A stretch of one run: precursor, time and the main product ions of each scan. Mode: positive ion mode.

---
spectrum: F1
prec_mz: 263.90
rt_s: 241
mz: [263.90, 244.94, 237.88, 245.89, 260.41, 220.94, 180.95, 245.93, 230.93, 234.96, 248.93, 224.40, 233.90, 191.00, 66.78, 222.41, 247.42, 216.04, 166.97, 219.94, 152.96, 214.19, 227.89, 235.01, 241.88, 242.43, 247.90, 202.98, 218.95, 226.92, 243.92, 246.90, 253.00, 245.05, 65.77, 261.21]
intensity: [1000, 808, 646, 600, 577, 438, 415, 408, 392, 392, 392, 385, 385, 377, 354, 346, 346, 323, 315, 308, 300, 285, 285, 277, 269, 269, 269, 254, 246, 246, 238, 208, 192, 161, 115, 85]

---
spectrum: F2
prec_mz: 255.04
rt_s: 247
mz: [219.02, 236.93, 164.93, 165.99, 208.97, 237.03, 174.02, 211.51, 128.99, 170.93, 210.05, 50.58, 164.04, 210.97, 158.95, 165.01, 170.52, 229.00, 101.00, 190.99, 168.95, 234.99, 218.92, 85.74, 173.02, 145.01, 146.99, 164.97, 234.90, 207.03, 213.01, 234.95, 193.07, 198.93, 255.07, 191.03]
intensity: [1000, 763, 729, 576, 576, 559, 551, 508, 500, 500, 483, 466, 458, 458, 449, 441, 441, 441, 432, 432, 424, 424, 407, 398, 398, 390, 390, 381, 381, 373, 373, 373, 365, 365, 365, 356]

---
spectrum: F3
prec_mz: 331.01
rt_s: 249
mz: [259.01, 168.95, 240.99, 258.99, 275.53, 74.64, 225.01, 233.81, 299.92, 310.92, 60.60, 170.92, 259.06, 277.01, 306.05, 178.95, 288.46, 212.49, 142.95, 209.49, 130.05, 150.94, 201.99, 237.03, 174.83, 211.95, 233.94, 296.89, 252.08, 168.98, 206.02, 260.98, 261.99, 282.91, 164.93, 249.99]
intensity: [1000, 904, 647, 596, 493, 448, 434, 434, 419, 419, 412, 404, 397, 397, 397, 390, 382, 368, 360, 360, 353, 353, 353, 353, 346, 346, 346, 346, 338, 331, 331, 331, 331, 331, 316, 316]

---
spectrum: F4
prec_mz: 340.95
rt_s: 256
mz: [248.95, 308.97, 168.15, 275.99, 328.94, 150.97, 303.12, 169.99, 322.03, 243.97, 297.98, 205.13, 300.08, 208.46, 239.09, 240.98, 151.96, 287.00, 100.34, 280.97, 305.96, 320.00, 223.65, 286.01, 264.90, 267.98, 278.09, 280.95, 106.37, 140.00, 256.94, 159.03, 284.98, 298.97, 324.88, 186.01]
intensity: [1000, 617, 539, 504, 487, 469, 461, 443, 443, 426, 426, 417, 409, 400, 400, 400, 391, 383, 374, 374, 374, 374, 365, 365, 356, 356, 356, 356, 348, 348, 330, 322, 322, 322, 322, 313]

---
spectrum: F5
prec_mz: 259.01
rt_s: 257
mz: [168.96, 136.93, 132.10, 118.92, 240.98, 164.93, 138.02, 142.67, 213.94, 51.17, 125.00, 172.26, 137.05, 174.94, 130.09, 194.96, 187.77, 167.01, 187.51, 215.01, 123.05, 158.65, 165.01, 138.75, 173.96, 186.98, 211.52, 172.90, 192.98, 219.03, 122.04, 150.95, 156.99, 124.71, 154.95, 185.01]
intensity: [1000, 562, 542, 529, 452, 432, 406, 387, 374, 355, 355, 355, 348, 348, 342, 342, 335, 329, 329, 329, 323, 323, 323, 316, 316, 316, 316, 310, 310, 310, 303, 297, 297, 290, 290, 284]

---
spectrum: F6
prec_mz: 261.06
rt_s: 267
mz: [219.02, 173.01, 201.01, 246.13, 245.00, 192.02, 100.99, 123.05, 174.00, 261.06, 191.02, 165.00, 114.06, 237.03, 147.02, 134.94, 177.51, 233.04, 259.04, 200.12, 169.01, 129.51, 193.03, 234.96, 228.99, 231.04, 179.98, 202.13, 128.99, 175.03, 178.94, 144.98, 211.48, 190.47, 188.51, 178.01]
intensity: [1000, 832, 711, 671, 645, 631, 604, 584, 577, 577, 570, 543, 510, 510, 503, 497, 497, 477, 470, 463, 456, 450, 450, 450, 443, 443, 436, 416, 403, 396, 396, 389, 389, 383, 376, 369]

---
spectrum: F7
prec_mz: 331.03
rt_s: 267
mz: [259.02, 241.01, 240.98, 256.50, 251.95, 165.00, 270.00, 252.04, 277.01, 172.51, 202.00, 243.03, 192.99, 260.05, 263.59, 276.95, 196.96, 163.93, 179.98, 206.05, 290.95, 329.23, 159.97, 248.02, 250.45, 183.98, 205.99, 266.97, 156.95, 224.02, 257.98, 184.94, 241.00, 252.49, 177.02, 192.00]
intensity: [1000, 823, 567, 567, 468, 461, 447, 440, 440, 418, 418, 418, 411, 411, 411, 411, 404, 397, 390, 390, 390, 390, 383, 383, 383, 376, 376, 376, 369, 369, 369, 362, 362, 362, 354, 354]

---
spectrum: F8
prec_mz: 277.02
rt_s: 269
mz: [187.03, 150.98, 173.01, 116.96, 164.98, 215.03, 232.04, 161.98, 227.95, 241.09, 243.97, 196.04, 153.04, 241.03, 257.51, 103.00, 146.99, 176.99, 239.55, 130.99, 142.02, 198.97, 236.99, 259.10, 66.68, 136.95, 184.00, 185.00, 212.02, 259.03, 195.93, 211.99, 213.92, 258.07, 115.97, 210.92]
intensity: [1000, 820, 662, 576, 511, 453, 446, 439, 432, 432, 432, 417, 410, 410, 403, 396, 396, 396, 396, 388, 388, 388, 388, 388, 381, 381, 381, 381, 381, 381, 374, 374, 374, 374, 367, 367]

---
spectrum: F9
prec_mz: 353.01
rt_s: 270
mz: [203.00, 255.04, 230.01, 200.97, 252.98, 126.97, 234.46, 322.44, 304.61, 237.03, 306.49, 233.01, 246.98, 247.50, 276.44, 286.98, 299.46, 319.97, 196.97, 320.00, 150.95, 271.50, 292.91, 184.99, 222.99, 324.11, 133.99, 206.92, 266.46, 112.98, 188.48, 219.02, 253.01, 337.94, 247.01, 297.98]
intensity: [1000, 848, 551, 534, 534, 525, 517, 517, 508, 491, 491, 475, 475, 475, 475, 475, 475, 475, 458, 458, 449, 449, 449, 441, 441, 441, 432, 432, 432, 424, 424, 424, 415, 415, 407, 407]

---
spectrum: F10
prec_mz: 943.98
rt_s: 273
mz: [943.99, 658.81, 285.02, 848.30, 756.45, 769.86, 796.91, 806.94, 876.69, 371.03, 714.96, 691.27, 289.03, 344.87, 159.02, 768.85, 686.99, 944.13, 871.29, 927.39, 888.75, 785.88, 855.95, 298.63, 455.35, 874.85]
intensity: [1000, 433, 425, 400, 392, 392, 375, 317, 317, 308, 308, 292, 267, 258, 233, 225, 217, 200, 175, 167, 117, 100, 92, 50, 50, 50]

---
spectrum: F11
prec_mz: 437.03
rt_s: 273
mz: [347.00, 193.93, 356.51, 304.04, 305.50, 305.01, 350.94, 246.90, 375.39, 348.00, 351.05, 375.97, 147.17, 234.05, 324.66, 54.30, 288.94, 203.08, 210.01, 365.01, 165.98, 325.92, 345.62, 367.95, 311.53, 206.09, 325.02, 388.97, 184.96, 240.04, 255.89, 320.53, 186.00, 205.01, 279.41, 316.98]
intensity: [1000, 676, 595, 559, 549, 541, 541, 522, 514, 504, 496, 487, 478, 478, 478, 459, 459, 450, 450, 450, 441, 441, 441, 441, 432, 423, 423, 423, 414, 406, 406, 406, 396, 396, 396, 396]

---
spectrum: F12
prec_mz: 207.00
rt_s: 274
mz: [170.02, 169.00, 133.01, 161.01, 188.02, 140.98, 131.49, 130.04, 157.01, 113.03, 117.99, 166.54, 189.00, 62.00, 122.00, 184.97, 83.80, 131.00, 206.97, 160.52, 166.01, 180.48, 187.00, 116.95, 136.93, 157.98, 160.81, 167.01, 119.02, 142.99, 166.96, 170.46, 176.96, 190.99, 191.99, 100.99]
intensity: [1000, 787, 525, 511, 496, 475, 426, 418, 418, 404, 404, 404, 404, 397, 397, 390, 383, 376, 376, 369, 369, 362, 362, 354, 354, 340, 340, 340, 333, 333, 333, 333, 333, 333, 333, 326]

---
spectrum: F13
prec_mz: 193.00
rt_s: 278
mz: [165.00, 174.99, 136.93, 151.01, 166.03, 178.02, 193.01, 158.03, 116.93, 180.51, 169.00, 147.02, 128.99, 156.53, 115.97, 124.97, 146.01, 125.04, 169.98, 173.01, 183.02, 189.00, 150.99, 99.65, 133.97, 188.96, 166.98, 91.45, 126.96, 129.01, 147.50, 156.99, 125.00, 104.13, 153.95, 110.97]
intensity: [1000, 748, 683, 569, 528, 496, 496, 488, 480, 480, 471, 463, 455, 455, 447, 447, 447, 439, 431, 431, 431, 431, 423, 406, 390, 382, 366, 358, 358, 358, 358, 358, 350, 342, 342, 333]

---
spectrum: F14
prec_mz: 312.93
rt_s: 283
mz: [276.91, 312.92, 182.31, 238.44, 267.88, 307.94, 217.51, 271.96, 261.96, 152.05, 250.47, 294.92, 185.89, 249.99, 197.95, 202.07, 237.03, 287.92, 236.51, 313.00, 241.02, 254.95, 296.92, 201.05, 238.91, 257.00, 286.90, 130.05, 167.97, 271.47, 167.89, 257.45, 290.47, 123.80, 150.98, 193.00]
intensity: [1000, 810, 549, 500, 430, 416, 408, 408, 401, 394, 394, 380, 373, 373, 366, 366, 366, 366, 352, 352, 338, 338, 338, 331, 331, 331, 331, 324, 324, 324, 317, 317, 317, 310, 310, 310]

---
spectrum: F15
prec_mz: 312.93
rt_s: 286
mz: [258.90, 276.91, 295.92, 107.69, 216.53, 294.92, 199.96, 296.91, 232.96, 278.92, 191.38, 260.92, 231.96, 263.44, 254.95, 265.92, 171.94, 102.00, 238.92, 152.95, 227.02, 266.96, 312.93, 277.91, 216.88, 229.98, 272.39, 207.98, 291.89, 165.01, 207.02, 231.94, 311.18, 312.93, 279.43, 134.97]
intensity: [1000, 668, 533, 429, 380, 342, 326, 326, 321, 321, 315, 315, 310, 310, 304, 304, 299, 293, 293, 283, 283, 283, 283, 272, 266, 266, 266, 261, 261, 255, 255, 250, 250, 250, 245, 239]

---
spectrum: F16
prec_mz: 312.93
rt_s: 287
mz: [294.91, 312.93, 276.90, 307.93, 192.94, 198.23, 258.90, 274.96, 300.40, 186.01, 236.97, 282.97, 189.96, 240.98, 260.94, 283.45, 229.01, 294.95, 183.99, 252.96, 234.94, 252.43, 234.51, 237.03, 303.63, 219.98, 268.97, 212.07, 259.44, 261.91, 136.17, 193.93, 214.52, 234.98, 246.89, 183.02]
intensity: [1000, 765, 756, 605, 555, 546, 538, 504, 504, 487, 487, 479, 462, 462, 462, 454, 445, 445, 428, 428, 420, 420, 412, 395, 395, 386, 386, 378, 378, 378, 370, 370, 370, 370, 370, 361]

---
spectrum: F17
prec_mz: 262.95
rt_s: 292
mz: [193.01, 135.00, 244.94, 246.13, 228.13, 200.13, 198.93, 191.93, 174.99, 116.93, 153.79, 197.96, 148.11, 234.95, 218.95, 209.04, 214.96, 227.95, 258.98, 174.02, 98.28, 157.11, 205.51, 222.93, 229.92, 237.47, 237.95, 134.98, 182.98, 191.02, 150.05, 216.95, 244.35, 246.92, 192.93, 237.04]
intensity: [1000, 859, 859, 760, 703, 686, 661, 595, 587, 545, 488, 488, 479, 471, 463, 455, 455, 446, 446, 438, 413, 413, 413, 413, 413, 413, 413, 405, 405, 405, 397, 397, 397, 397, 388, 388]

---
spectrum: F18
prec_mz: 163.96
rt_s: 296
mz: [133.98, 124.97, 115.97, 163.96, 125.97, 128.02, 159.99, 107.46, 67.80, 144.98, 120.94, 152.95, 152.54, 142.98, 151.99, 114.02, 143.49, 134.94, 153.04, 95.01, 122.00, 134.47, 153.02, 145.95, 106.97, 116.94, 154.96, 153.95, 137.55, 132.00, 162.12, 147.95, 100.99, 58.01, 59.83, 54.34]
intensity: [1000, 754, 716, 634, 485, 478, 470, 463, 455, 440, 433, 433, 418, 410, 410, 396, 396, 388, 388, 373, 373, 351, 351, 336, 328, 328, 313, 306, 299, 291, 291, 284, 269, 239, 239, 224]

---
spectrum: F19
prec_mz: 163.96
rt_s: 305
mz: [124.97, 133.98, 106.96, 142.98, 133.15, 91.12, 134.48, 116.17, 163.96, 125.47, 89.45, 97.95, 130.02, 152.95, 110.97, 119.00, 136.94, 164.00, 150.99, 66.27, 102.05, 88.95, 154.96, 145.84, 68.60, 68.72, 68.65, 116.93, 134.07, 153.87]
intensity: [1000, 733, 640, 559, 354, 348, 298, 292, 292, 286, 280, 280, 273, 273, 255, 248, 248, 242, 230, 224, 186, 180, 180, 161, 137, 137, 112, 99, 75, 62]

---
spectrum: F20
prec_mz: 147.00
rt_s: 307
mz: [142.99, 124.97, 133.98, 117.96, 106.96, 143.98, 125.53, 134.48, 125.48, 134.98, 97.95, 116.47, 89.95, 116.96, 115.97, 125.99, 134.95, 138.98, 51.54, 121.97, 52.94, 103.78, 147.00, 98.95, 127.78, 134.91, 55.63]
intensity: [1000, 901, 604, 390, 384, 384, 360, 343, 326, 326, 314, 314, 302, 302, 279, 279, 273, 273, 267, 262, 238, 215, 140, 99, 70, 64, 35]

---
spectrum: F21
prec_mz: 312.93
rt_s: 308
mz: [294.92, 276.91, 258.90, 312.94, 173.88, 155.11, 174.89, 227.94, 292.89, 287.92, 277.91, 260.92, 272.26, 279.91, 192.02, 272.94, 220.77, 159.97, 293.12, 309.71, 203.92, 237.95, 262.42, 286.90, 289.90, 272.90, 290.90, 258.47, 261.90, 222.01, 276.95, 275.90, 203.96, 300.41, 263.89, 212.90]
intensity: [1000, 793, 616, 364, 359, 328, 328, 323, 318, 293, 278, 273, 273, 263, 258, 258, 247, 242, 242, 242, 237, 237, 237, 237, 237, 227, 222, 217, 217, 212, 212, 207, 202, 202, 197, 192]

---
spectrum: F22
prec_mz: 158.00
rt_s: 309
mz: [133.98, 124.97, 142.98, 107.00, 106.96, 115.97, 155.52, 128.98, 125.97, 134.48, 107.46, 120.52, 154.50, 102.32, 125.00, 97.97, 125.47, 133.88, 97.96, 98.95, 143.98, 97.00, 154.57, 128.57, 112.79, 117.47, 116.97, 117.93, 98.98, 130.93, 134.98, 152.95, 134.94, 114.96, 56.89, 56.96]
intensity: [1000, 427, 410, 367, 276, 216, 171, 166, 161, 158, 153, 153, 153, 143, 141, 131, 131, 128, 126, 126, 126, 123, 123, 121, 113, 113, 111, 111, 108, 108, 108, 106, 103, 101, 98, 95]

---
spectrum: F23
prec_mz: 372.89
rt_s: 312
mz: [354.89, 336.87, 354.72, 321.41, 108.50, 70.70, 329.90, 224.89, 324.96, 322.91, 348.88, 364.41, 200.66, 214.98, 316.52, 319.84, 372.89, 323.39, 312.94, 226.94, 337.88, 346.85, 255.38, 198.96, 280.96, 198.92, 216.99, 194.90, 283.46, 298.98, 155.11, 278.10, 301.93, 170.90, 252.92, 297.42]
intensity: [1000, 376, 274, 255, 243, 232, 228, 209, 205, 198, 194, 194, 190, 190, 186, 186, 182, 179, 171, 167, 167, 167, 163, 160, 160, 156, 156, 152, 152, 152, 148, 145, 145, 141, 141, 137]

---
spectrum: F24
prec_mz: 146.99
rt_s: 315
mz: [124.97, 98.96, 142.98, 133.98, 115.97, 126.52, 96.36, 97.96, 134.48, 127.47, 134.94, 106.97, 125.98, 88.96, 109.96, 105.97, 121.94, 121.96, 122.02, 117.93, 122.15, 104.51, 116.47, 126.98, 132.00, 97.00, 136.98, 49.59, 130.01, 135.00, 144.98, 118.92, 133.64, 134.00, 130.99, 122.04]
intensity: [1000, 768, 619, 568, 536, 419, 406, 387, 387, 368, 361, 348, 348, 342, 342, 335, 335, 335, 329, 323, 310, 303, 297, 297, 297, 290, 271, 245, 245, 245, 245, 200, 194, 174, 142, 116]

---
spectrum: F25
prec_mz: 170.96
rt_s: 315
mz: [124.98, 134.94, 133.98, 152.95, 117.76, 118.92, 149.50, 140.97, 138.48, 142.99, 142.51, 115.97, 141.01, 122.00, 126.01, 163.96, 125.48, 170.96, 134.98, 164.09, 126.98, 154.95, 130.06, 125.03, 136.94, 102.88, 101.00, 112.99, 116.93, 121.50, 134.53, 145.05, 140.95, 154.04, 76.47, 89.72]
intensity: [1000, 905, 830, 673, 476, 476, 428, 422, 415, 415, 401, 381, 381, 367, 367, 367, 361, 347, 340, 326, 320, 320, 313, 306, 299, 292, 286, 286, 272, 272, 272, 272, 265, 265, 252, 252]

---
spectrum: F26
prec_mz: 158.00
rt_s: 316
mz: [124.97, 106.96, 133.98, 107.00, 142.99, 125.48, 115.97, 125.97, 116.98, 134.94, 120.80, 86.98, 143.98, 111.52, 125.00, 97.96, 98.45, 85.44, 123.98, 141.03, 134.98, 155.97, 114.09, 145.49, 68.95, 86.92, 89.46, 99.22, 155.01, 101.00, 134.48, 71.16, 117.97, 119.25, 140.96, 154.95]
intensity: [1000, 606, 585, 552, 531, 397, 343, 343, 300, 263, 256, 235, 235, 224, 224, 220, 213, 209, 209, 206, 202, 202, 195, 181, 177, 177, 177, 177, 177, 173, 173, 166, 159, 155, 152, 152]

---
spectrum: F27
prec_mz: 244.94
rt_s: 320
mz: [244.94, 241.93, 203.43, 196.92, 222.42, 207.14, 242.99, 210.15, 167.03, 189.13, 207.00, 241.50, 174.98, 210.95, 195.91, 202.92, 221.43, 229.03, 231.92, 70.59, 194.92, 216.99, 186.92, 211.95, 130.05, 245.11, 103.96, 183.96, 191.99, 199.93, 210.93, 53.64, 207.97, 212.89, 222.93, 240.96]
intensity: [1000, 660, 638, 596, 596, 575, 575, 542, 532, 532, 511, 500, 489, 489, 479, 479, 479, 468, 468, 458, 458, 458, 447, 447, 436, 436, 426, 415, 415, 415, 404, 394, 394, 394, 394, 383]

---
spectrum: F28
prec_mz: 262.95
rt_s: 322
mz: [234.95, 244.94, 146.99, 216.94, 220.95, 221.93, 223.11, 226.92, 243.10, 175.97, 145.47, 215.97, 172.97, 218.96, 239.94, 165.98, 160.93, 96.19, 148.95, 208.99, 244.98, 184.98, 232.94, 236.94, 237.03, 261.06, 200.92, 262.97, 130.06, 198.94, 212.43, 218.14, 257.88, 261.09, 208.94, 238.89]
intensity: [1000, 835, 506, 462, 405, 386, 386, 380, 374, 367, 361, 361, 354, 342, 335, 329, 323, 316, 316, 316, 304, 297, 297, 297, 297, 297, 291, 285, 272, 272, 272, 272, 272, 272, 266, 266]

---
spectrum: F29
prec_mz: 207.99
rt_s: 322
mz: [164.97, 122.00, 160.98, 131.01, 132.10, 148.02, 182.97, 161.01, 198.03, 161.53, 179.95, 156.97, 159.98, 184.98, 131.50, 152.97, 77.90, 133.97, 183.99, 115.97, 162.97, 187.00, 166.96, 116.93, 128.02, 140.01, 179.92, 190.97, 172.03, 144.98, 191.00, 132.00, 183.47, 120.97, 125.89, 205.96]
intensity: [1000, 956, 857, 839, 696, 652, 589, 527, 527, 518, 518, 509, 500, 482, 464, 464, 455, 455, 455, 438, 428, 428, 420, 411, 411, 411, 402, 402, 393, 384, 384, 375, 375, 366, 366, 366]

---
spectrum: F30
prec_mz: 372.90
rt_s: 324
mz: [354.89, 372.89, 212.93, 329.91, 355.87, 224.90, 318.92, 357.90, 262.45, 256.98, 336.87, 325.89, 345.88, 337.89, 318.87, 339.86, 180.95, 256.56, 290.90, 325.94, 317.40, 327.40, 278.92, 372.54, 165.98, 202.93, 216.94, 234.95, 143.89, 232.91, 287.27, 250.03, 315.25, 289.52, 309.84, 154.93]
intensity: [1000, 587, 570, 570, 562, 554, 545, 512, 488, 479, 479, 455, 455, 446, 438, 438, 421, 421, 421, 413, 405, 405, 397, 397, 388, 380, 380, 380, 372, 372, 372, 364, 364, 347, 347, 339]

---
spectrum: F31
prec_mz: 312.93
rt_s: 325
mz: [276.91, 294.92, 295.92, 217.94, 296.87, 241.89, 296.13, 296.92, 312.92, 277.94, 297.86, 192.98, 246.46, 260.92, 310.80, 83.80, 148.44, 164.98, 210.91, 224.11, 266.94, 295.20, 286.59, 154.96, 234.93, 264.99, 277.05, 284.96, 236.04, 238.91, 258.90, 116.02, 259.93, 275.73, 286.90, 67.81]
intensity: [1000, 791, 750, 508, 508, 492, 484, 460, 460, 452, 452, 444, 444, 444, 436, 427, 427, 427, 419, 403, 395, 379, 371, 355, 355, 355, 355, 355, 347, 347, 339, 331, 331, 331, 331, 323]

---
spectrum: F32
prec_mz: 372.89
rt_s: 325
mz: [354.89, 336.88, 321.88, 346.87, 283.19, 281.89, 323.61, 145.40, 370.88, 300.40, 198.94, 230.55, 336.72, 191.94, 331.89, 196.95, 352.92, 357.46, 268.48, 327.43, 337.87, 163.81, 371.07, 200.99, 239.05, 291.52, 292.96, 296.02, 271.91, 297.95, 354.94, 320.87, 355.87, 295.88, 313.46, 149.90]
intensity: [1000, 793, 580, 580, 500, 492, 476, 444, 444, 428, 421, 421, 421, 405, 405, 397, 397, 397, 389, 389, 389, 381, 381, 373, 373, 373, 373, 373, 365, 365, 365, 357, 357, 349, 349, 341]

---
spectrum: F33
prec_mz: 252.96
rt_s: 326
mz: [234.95, 216.94, 198.93, 235.95, 234.98, 230.93, 252.96, 229.19, 199.93, 164.00, 226.94, 161.96, 181.92, 197.00, 200.95, 228.44, 231.93, 109.09, 185.93, 236.95, 217.02, 249.93, 104.72, 145.30, 176.06, 236.89, 217.97, 219.45, 126.57, 191.94, 215.91, 221.93, 223.05, 146.92, 168.01, 204.94]
intensity: [1000, 715, 568, 191, 163, 113, 113, 102, 101, 98, 94, 91, 88, 85, 81, 81, 81, 78, 78, 78, 76, 76, 73, 73, 73, 73, 72, 72, 70, 69, 69, 69, 69, 67, 67, 67]

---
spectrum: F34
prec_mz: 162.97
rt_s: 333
mz: [133.98, 124.97, 115.97, 128.02, 97.96, 114.01, 131.00, 106.96, 107.46, 143.48, 131.50, 134.98, 47.14, 129.66, 142.96, 147.98, 161.06, 97.00, 125.97, 154.96, 152.95, 100.99, 110.98, 143.96, 136.93, 138.96, 128.99, 140.95, 143.98, 147.00, 144.00, 145.95, 116.93, 148.01, 90.69, 154.93]
intensity: [1000, 595, 487, 449, 357, 357, 346, 335, 319, 319, 308, 303, 286, 286, 286, 265, 254, 249, 238, 227, 216, 211, 211, 205, 200, 200, 195, 195, 189, 184, 178, 178, 173, 173, 162, 157]

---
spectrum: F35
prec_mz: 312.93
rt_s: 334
mz: [294.92, 312.93, 258.90, 295.92, 276.91, 265.93, 269.92, 193.45, 230.97, 96.42, 112.05, 232.96, 110.97, 181.16, 254.94, 204.98, 268.94, 270.92, 256.93, 277.91, 240.95, 277.92, 188.50, 217.69, 281.89, 102.00, 296.92, 172.98, 179.49, 235.02, 250.95, 63.50, 192.00, 118.05, 179.00, 206.94]
intensity: [1000, 699, 538, 509, 445, 416, 405, 347, 341, 335, 318, 318, 306, 306, 306, 301, 301, 301, 295, 283, 277, 277, 272, 272, 272, 266, 266, 260, 260, 260, 260, 254, 254, 249, 249, 249]

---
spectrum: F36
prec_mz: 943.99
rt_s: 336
mz: [944.00, 944.05, 778.25, 733.51, 718.34, 796.19, 767.25, 911.24, 65.98, 239.68]
intensity: [1000, 532, 254, 225, 179, 173, 162, 162, 145, 35]

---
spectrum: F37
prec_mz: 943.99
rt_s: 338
mz: [944.00, 781.87, 783.81, 217.07, 620.99, 881.67, 900.61, 831.75, 718.35, 738.74, 782.03, 926.78, 114.28, 731.12]
intensity: [1000, 467, 280, 227, 220, 213, 213, 207, 147, 107, 107, 87, 40, 40]

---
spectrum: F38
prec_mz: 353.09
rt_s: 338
mz: [353.09, 328.93, 282.08, 182.10, 191.04, 231.95, 151.04, 254.55, 244.01, 264.02, 350.41, 152.02, 217.74, 294.90, 296.93, 322.96, 353.42, 260.91, 272.94, 281.02, 281.57, 187.08, 239.94, 223.00, 237.46, 312.52, 224.96, 268.45, 289.03, 314.87, 234.92, 242.45, 288.00, 290.91, 312.15, 128.99]
intensity: [1000, 426, 414, 361, 343, 337, 331, 320, 308, 302, 302, 296, 296, 290, 290, 290, 284, 278, 278, 278, 278, 272, 272, 266, 266, 266, 260, 260, 260, 260, 254, 254, 254, 254, 254, 249]

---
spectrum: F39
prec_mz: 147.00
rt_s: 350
mz: [124.97, 138.95, 115.97, 125.98, 142.99, 108.46, 114.01, 119.02, 100.99, 115.05, 133.98, 105.97, 128.98, 104.98, 140.03, 103.97, 120.02, 130.01, 134.94, 87.94, 134.47, 97.46, 87.07, 106.99, 110.97, 133.03, 120.89, 129.19, 130.08, 134.98, 113.02, 146.99, 138.49, 126.94, 129.05, 56.48]
intensity: [1000, 651, 609, 574, 414, 373, 373, 355, 343, 343, 314, 284, 284, 266, 266, 260, 254, 254, 249, 243, 243, 237, 231, 231, 225, 207, 195, 195, 195, 189, 172, 172, 166, 130, 130, 124]

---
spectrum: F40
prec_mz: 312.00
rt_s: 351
mz: [276.91, 238.51, 290.90, 210.95, 254.97, 133.04, 169.17, 198.95, 257.94, 294.92, 138.92, 233.95, 286.94, 206.11, 191.02, 286.90, 136.08, 234.97, 261.83, 268.52, 134.94, 299.07, 174.01, 227.95, 251.12, 254.49, 265.54, 151.96, 282.97, 198.93, 206.08, 278.56, 275.37, 134.98, 258.44, 142.04]
intensity: [1000, 558, 558, 550, 533, 525, 500, 500, 500, 500, 483, 483, 475, 467, 450, 450, 442, 433, 433, 433, 425, 425, 417, 417, 408, 408, 408, 400, 400, 392, 392, 383, 367, 358, 358, 350]

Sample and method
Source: Mus musculus
Acquired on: maXis
Study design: Mass spectrometry of mouse samples from a maternal immune stimulation model of autism. Samples cover feces, intestine, cecum, brain and serum, plus plant feed and control runs.
Material: intestine
Data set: Autism MIA mouse model 20140808
